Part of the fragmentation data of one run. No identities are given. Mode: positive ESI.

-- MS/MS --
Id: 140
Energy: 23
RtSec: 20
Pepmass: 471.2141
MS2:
471.2149(100) 353.1092(16) 208.9574(15) 375.8108(15) 158.2035(14)
110.8792(14) 218.0882(14) 123.1380(13) 119.1047(12)

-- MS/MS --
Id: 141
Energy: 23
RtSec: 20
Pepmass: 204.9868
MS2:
204.9871(100) 88.9784(14) 122.9397(9) 98.0729(9) 126.0246(9)
183.0707(9)

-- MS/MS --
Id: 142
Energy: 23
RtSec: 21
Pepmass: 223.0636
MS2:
223.0636(100) 202.0894(42)

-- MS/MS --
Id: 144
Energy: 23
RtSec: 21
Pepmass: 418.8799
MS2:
202.0893(100) 318.2220(58) 107.0519(54) 71.0638(52)

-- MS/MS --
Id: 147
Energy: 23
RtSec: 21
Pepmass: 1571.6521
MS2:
228.9581(100) 228.9724(83) 232.9919(46) 1160.2969(44) 258.7175(43)
1351.6541(43) 190.9054(42) 172.3086(41) 202.0173(40) 237.7518(40)
207.7694(40) 636.0225(39) 271.2568(39) 539.0712(39) 627.2199(38)

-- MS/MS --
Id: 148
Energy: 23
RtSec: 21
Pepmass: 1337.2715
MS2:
202.0893(100) 280.2977(66) 447.8402(60) 983.9863(57) 436.7776(54)
554.1768(53)

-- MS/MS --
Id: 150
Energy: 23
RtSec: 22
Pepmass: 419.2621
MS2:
228.9649(100) 73.0602(85) 155.9357(78) 89.0767(74) 205.9671(70)

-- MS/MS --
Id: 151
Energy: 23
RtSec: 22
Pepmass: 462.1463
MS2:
164.1269(100) 228.9607(97) 440.3764(90) 299.9715(82) 213.0861(76)
223.0634(71)

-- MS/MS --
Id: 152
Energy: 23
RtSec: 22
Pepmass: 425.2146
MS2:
425.2153(100) 202.0893(49) 228.9639(40) 79.8744(23) 295.7841(23)
50.0430(22)

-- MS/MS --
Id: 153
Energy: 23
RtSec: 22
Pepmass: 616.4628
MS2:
228.9644(100) 133.0858(80) 115.0078(55) 336.2462(54) 137.1165(50)
455.9358(46) 294.3692(45)

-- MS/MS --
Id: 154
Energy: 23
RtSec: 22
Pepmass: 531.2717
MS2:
531.2708(100) 254.8750(25) 359.0536(23) 79.0979(20) 108.0921(20)
85.9096(19)

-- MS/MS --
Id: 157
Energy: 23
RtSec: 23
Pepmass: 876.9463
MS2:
228.9627(100) 292.2664(95) 256.0478(95) 146.8461(90) 297.0807(86)
695.5308(82) 190.1866(81) 244.8136(78) 184.8581(78) 153.0175(77)

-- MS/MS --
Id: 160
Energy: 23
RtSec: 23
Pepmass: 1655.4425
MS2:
1612.6388(100) 551.8564(85) 829.2762(77) 354.0626(74)

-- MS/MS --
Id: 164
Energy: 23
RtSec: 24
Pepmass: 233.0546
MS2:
233.0545(100) 228.9701(16) 186.1749(13) 122.9947(12)

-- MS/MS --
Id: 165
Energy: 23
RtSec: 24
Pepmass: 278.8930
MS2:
228.9662(100) 157.0507(60) 74.0115(52)

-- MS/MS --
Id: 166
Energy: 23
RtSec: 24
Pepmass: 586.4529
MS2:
202.0894(100) 72.9907(58) 191.1308(55) 82.0871(53) 113.1414(53)
89.0599(49) 153.1811(47)

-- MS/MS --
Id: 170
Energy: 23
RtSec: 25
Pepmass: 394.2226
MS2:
114.4735(100) 71.2946(89) 291.1247(88) 84.7354(85) 111.0616(82)
50.4338(81) 324.1868(78) 72.8048(77) 53.7731(77) 54.7616(77)
54.0935(75)

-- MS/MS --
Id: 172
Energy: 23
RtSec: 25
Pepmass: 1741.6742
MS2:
202.0892(100) 321.5892(73) 608.9225(64) 544.8485(64) 579.3934(61)
248.4994(55) 284.2010(54)

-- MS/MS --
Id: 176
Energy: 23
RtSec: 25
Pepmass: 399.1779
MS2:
399.1776(100) 202.0895(5) 228.9632(2) 166.9548(2) 257.2621(2)
88.9782(2) 100.0553(2) 184.0399(2) 99.9503(2) 291.0742(2)

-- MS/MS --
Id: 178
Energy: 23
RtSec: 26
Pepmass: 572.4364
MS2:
202.0893(100) 157.0018(58) 313.8092(52) 62.9022(51) 80.9023(46)

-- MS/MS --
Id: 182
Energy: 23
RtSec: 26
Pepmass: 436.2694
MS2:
228.9727(100) 355.3644(94) 274.1584(89) 72.0148(86) 112.8755(79)
154.1265(74) 115.9699(71)

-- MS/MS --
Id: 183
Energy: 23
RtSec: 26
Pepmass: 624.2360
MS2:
228.9615(100) 303.9315(72) 168.0271(62) 378.2984(61) 147.0381(61)
601.9253(59)

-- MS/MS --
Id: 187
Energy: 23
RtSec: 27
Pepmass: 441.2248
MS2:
441.2241(100) 202.0894(8) 228.9618(8) 228.9744(4) 85.0609(4)
97.9792(3)

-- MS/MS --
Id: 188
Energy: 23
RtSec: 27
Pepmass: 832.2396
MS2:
355.0699(100) 299.0620(16) 202.0893(15) 221.0849(14) 239.0950(13)
415.0378(12) 429.0877(11) 281.0511(10) 228.9699(10) 189.9642(8)
150.9939(7) 696.9294(7) 503.1075(7) 222.7837(7) 99.9594(7)
188.9895(6)

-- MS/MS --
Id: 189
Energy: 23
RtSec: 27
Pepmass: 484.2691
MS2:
484.2746(100) 82.1401(38) 116.0255(37) 130.2667(37) 127.1174(36)
439.5899(36) 58.6805(35) 233.5107(35)

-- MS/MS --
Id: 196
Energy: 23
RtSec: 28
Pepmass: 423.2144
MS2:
423.2136(100) 363.7895(36) 381.8004(22) 353.2448(9) 278.8299(9)
139.0800(8) 64.8980(8) 81.0188(8) 143.1460(8) 219.9230(8)
204.2029(8) 167.0296(7) 87.1194(7)

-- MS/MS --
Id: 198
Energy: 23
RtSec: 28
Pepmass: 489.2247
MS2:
489.2244(100) 203.0853(29) 228.9658(8) 353.7972(6) 232.9080(6)
96.0624(6) 118.9402(5) 58.9737(5) 345.7140(5) 382.8487(5)
222.1402(5) 279.0908(5) 157.0723(4)

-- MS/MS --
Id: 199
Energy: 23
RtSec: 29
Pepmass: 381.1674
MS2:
381.1672(100) 228.9682(12) 210.7557(6) 72.5723(5) 99.7306(5)
51.4622(5) 50.1334(5) 168.6762(5) 99.3193(5) 127.6600(5)

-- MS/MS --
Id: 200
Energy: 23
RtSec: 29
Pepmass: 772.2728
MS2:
80.9479(100) 202.0893(97) 229.2536(58) 88.9783(57) 122.9990(56)
436.1086(50)

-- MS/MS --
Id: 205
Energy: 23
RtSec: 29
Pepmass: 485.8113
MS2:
76.0146(100) 215.8350(91) 468.1405(91) 59.9706(90) 89.1063(89)
340.3557(87) 167.0907(80)

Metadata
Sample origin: Homo sapiens
Mass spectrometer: Thermo Orbitrap Exploris 240
Strain: HFF-hTERT fibroblasts
Time: 24 hours post infection
Material: cultured fibroblast cells
Treatment: HCMV infection (TB40/E-GFP)
Sample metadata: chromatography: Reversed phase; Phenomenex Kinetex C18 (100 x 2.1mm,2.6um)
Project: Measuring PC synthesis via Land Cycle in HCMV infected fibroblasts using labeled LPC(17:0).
